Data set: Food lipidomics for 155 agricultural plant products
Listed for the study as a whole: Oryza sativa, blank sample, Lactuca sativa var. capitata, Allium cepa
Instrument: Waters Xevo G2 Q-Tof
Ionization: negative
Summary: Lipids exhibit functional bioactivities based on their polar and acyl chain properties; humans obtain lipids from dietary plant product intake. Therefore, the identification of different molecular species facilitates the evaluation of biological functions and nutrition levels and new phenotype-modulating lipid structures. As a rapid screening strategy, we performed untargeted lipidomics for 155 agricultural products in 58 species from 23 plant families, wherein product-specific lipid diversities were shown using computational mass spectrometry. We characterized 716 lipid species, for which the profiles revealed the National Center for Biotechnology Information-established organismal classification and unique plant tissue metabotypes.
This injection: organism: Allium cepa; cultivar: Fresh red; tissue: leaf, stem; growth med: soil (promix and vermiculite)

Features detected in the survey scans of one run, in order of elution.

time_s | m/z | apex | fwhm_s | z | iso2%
580 | 261.8946 | 3.0e2 | 2 | - | -
580 | 1004.8243 | 2.3e2 | 2 | - | -
581 | 952.5042 | 2.5e2 | 2 | - | -
581 | 672.4701 | 2.1e2 | 1 | - | -
581 | 150.0670 | 2.0e2 | 2 | - | -
581 | 1002.8348 | 7.8e2 | 6 | 1 | -
581 | 697.4792 | 3.8e2 | 5 | - | -
582 | 870.6167 | 3.9e2 | 4 | - | -
582 | 160.8434 | 2.6e2 | 2 | - | -
582 | 732.4504 | 2.4e2 | 2 | - | -
582 | 200.8600 | 3.6e2 | 1 | - | -
583 | 221.8430 | 4.4e2 | 3 | - | -
583 | 224.9008 | 2.0e2 | 2 | - | -
583 | 693.4415 | 3.6e2 | 3 | - | -
583 | 939.5240 | 2.9e2 | 1 | - | -
583 | 322.7175 | 6.5e2 | 4 | - | -
584 | 696.4732 | 3.9e2 | 2 | - | -
584 | 159.9782 | 2.3e2 | 4 | - | -
584 | 219.9495 | 2.8e2 | 2 | - | -
585 | 148.0525 | 2.9e2 | 3 | - | -
585 | 101.9344 | 3.9e2 | 1 | - | -
585 | 257.8203 | 2.3e2 | 3 | - | -
585 | 672.4722 | 5.9e2 | 2 | - | -
585 | 693.4570 | 2.3e2 | 3 | - | -
585 | 199.8041 | 4.2e2 | 2 | - | -
585 | 697.4766 | 3.2e2 | 4 | - | -
586 | 1002.8505 | 5.7e2 | 3 | - | -
586 | 669.4530 | 6.2e2 | 4 | - | -
586 | 324.7158 | 2.5e2 | 2 | - | -
586 | 162.8390 | 2.2e2 | 2 | - | -
586 | 142.8845 | 4.7e2 | 2 | - | -
586 | 951.5096 | 3.8e2 | 2 | - | -
586 | 698.4883 | 2.1e2 | 2 | - | -
587 | 107.0233 | 2.1e2 | 2 | - | -
587 | 150.0690 | 2.0e2 | 2 | - | -
587 | 255.8229 | 2.9e2 | 1 | - | -
587 | 134.0329 | 6.1e2 | 1 | - | -
588 | 937.5319 | 4.7e2 | 3 | - | -
588 | 159.9720 | 2.0e2 | 2 | - | -
588 | 671.4585 | 8.1e2 | 4 | - | -
588 | 219.8446 | 6.1e2 | 5 | - | -
588 | 693.4365 | 3.0e2 | 3 | - | -
589 | 195.8113 | 5.9e2 | 4 | - | -
589 | 693.4641 | 3.9e2 | 3 | - | -
589 | 197.8086 | 6.0e2 | 6 | - | -
589 | 938.5280 | 3.7e2 | 7 | - | -
590 | 695.4660 | 7.5e2 | 6 | 1 | -
590 | 226.8969 | 3.4e2 | 1 | - | -
590 | 160.8405 | 2.6e2 | 2 | - | -
590 | 162.8435 | 2.1e2 | 3 | - | -
590 | 485.2688 | 2.3e2 | 2 | - | -
590 | 134.8928 | 2.6e2 | 1 | - | -
591 | 142.8812 | 3.2e2 | 3 | - | -
591 | 127.0496 | 2.9e2 | 2 | - | -
591 | 201.9569 | 2.1e2 | 2 | - | -
591 | 485.2827 | 3.6e2 | 2 | - | -
591 | 324.7158 | 2.7e2 | 3 | - | -
591 | 696.4785 | 3.5e2 | 2 | - | -
591 | 219.8423 | 3.3e2 | 2 | - | -
592 | 669.4534 | 5.0e2 | 5 | 1 | -
592 | 322.7180 | 5.0e2 | 6 | - | -
592 | 219.8500 | 3.7e2 | 2 | - | -
592 | 159.9835 | 3.1e2 | 2 | - | -
592 | 734.4581 | 2.3e2 | 2 | - | -
592 | 134.0329 | 2.4e2 | 3 | - | -
592 | 952.4973 | 2.3e2 | 1 | - | -
592 | 124.0496 | 2.8e2 | 3 | - | -
593 | 199.8033 | 3.9e2 | 3 | - | -
593 | 672.4807 | 2.8e2 | 4 | - | -
593 | 693.4492 | 4.4e2 | 2 | - | -
593 | 101.9345 | 2.4e2 | 4 | - | -
593 | 673.4759 | 5.2e2 | 2 | - | -
593 | 320.7179 | 3.5e2 | 2 | - | -
594 | 938.5277 | 5.9e2 | 2 | - | -
594 | 694.4543 | 2.5e2 | 3 | - | -
594 | 120.0545 | 2.5e2 | 2 | - | -
595 | 951.5074 | 5.7e2 | 2 | - | -
595 | 697.4732 | 3.2e2 | 3 | - | -
595 | 769.4423 | 2.4e2 | 2 | - | -
595 | 691.4299 | 2.4e2 | 3 | - | -
595 | 146.9621 | 2.2e2 | 3 | - | -
595 | 939.5523 | 2.0e2 | 3 | - | -
595 | 219.8416 | 4.6e2 | 1 | - | -
595 | 288.7487 | 3.6e2 | 2 | - | -
595 | 870.6181 | 2.4e2 | 2 | - | -
595 | 113.0022 | 2.2e2 | 2 | - | -
596 | 187.9409 | 3.7e2 | 1 | - | -
597 | 672.4740 | 5.5e2 | 1 | - | -
597 | 951.4954 | 3.4e2 | 2 | - | -
597 | 937.5394 | 3.1e2 | 3 | - | -
597 | 324.7129 | 2.0e2 | 4 | - | -
597 | 219.8464 | 5.0e2 | 2 | - | -
597 | 136.0506 | 2.5e2 | 2 | - | -
597 | 150.0678 | 2.0e2 | 1 | - | -
597 | 697.4784 | 3.5e2 | 3 | - | -
597 | 159.9824 | 2.2e2 | 2 | - | -
598 | 199.8050 | 3.3e2 | 3 | - | -
598 | 870.6101 | 2.6e2 | 2 | - | -
598 | 157.9380 | 2.0e2 | 2 | - | -
598 | 673.4685 | 2.7e2 | 4 | - | -
